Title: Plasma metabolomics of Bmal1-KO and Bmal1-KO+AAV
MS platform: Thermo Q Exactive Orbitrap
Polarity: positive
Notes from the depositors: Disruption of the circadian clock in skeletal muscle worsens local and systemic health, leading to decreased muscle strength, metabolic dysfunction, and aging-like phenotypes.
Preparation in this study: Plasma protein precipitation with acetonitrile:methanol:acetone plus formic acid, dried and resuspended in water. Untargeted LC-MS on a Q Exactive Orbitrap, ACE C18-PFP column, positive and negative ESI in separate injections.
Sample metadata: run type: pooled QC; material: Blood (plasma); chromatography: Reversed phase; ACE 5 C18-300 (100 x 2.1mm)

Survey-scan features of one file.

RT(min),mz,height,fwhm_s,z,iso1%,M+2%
7.03,136.526,5.8e4,2,-,-,-
7.03,104.003,5.8e4,3,-,-,-
7.03,221.014,5.3e4,3,-,-,-
7.03,245.987,4.8e4,3,-,-,-
7.03,214.990,4.6e4,2,-,-,-
7.03,202.985,3.8e4,4,-,-,-
7.03,204.992,3.6e4,2,-,-,-
7.03,85.011,1.6e5,3,-,-,-
7.03,193.010,1.3e5,3,-,-,-
7.03,128.036,1.1e5,4,-,-,-
7.03,239.088,7.7e4,4,-,-,-
7.03,193.969,5.2e4,4,-,-,-
7.03,90.977,4.8e4,69,-,-,-
7.03,82.014,4.4e4,72,-,-,-
7.04,221.005,5.2e4,3,-,-,-
7.04,208.957,3.7e4,3,-,-,-
7.04,247.963,3.7e4,4,-,-,-
7.05,156.538,1.3e5,2,-,-,-
7.05,276.021,5.0e4,4,-,-,-
7.06,206.060,7.5e4,2,-,-,-
7.07,122.547,1.3e5,1,-,-,-
7.07,91.028,1.2e5,114,-,-,-
7.07,184.078,8.9e4,2,-,-,-
7.09,148.018,1.0e5,44,-,-,-
7.09,395.135,3.8e4,3,-,-,-
7.09,122.547,2.5e5,1,-,-,-
7.12,167.037,1.1e5,27,-,-,-
7.12,130.065,9.8e4,8,-,-,-
7.12,181.072,4.1e4,2,-,-,-
7.12,139.982,1.0e5,44,-,-,-
7.12,176.013,7.6e4,44,-,-,-
7.12,140.951,3.4e4,45,-,-,-
7.13,134.045,7.3e4,2,-,-,-
7.14,198.000,5.4e4,27,-,-,-
7.14,146.981,3.2e4,44,-,-,-
7.16,208.133,8.2e4,6,-,-,-
7.17,236.127,3.7e4,13,-,-,-
7.17,131.533,3.6e4,4,-,-,-
7.19,100.510,2.4e5,23,-,-,-
7.19,74.097,1.5e5,2,-,-,-
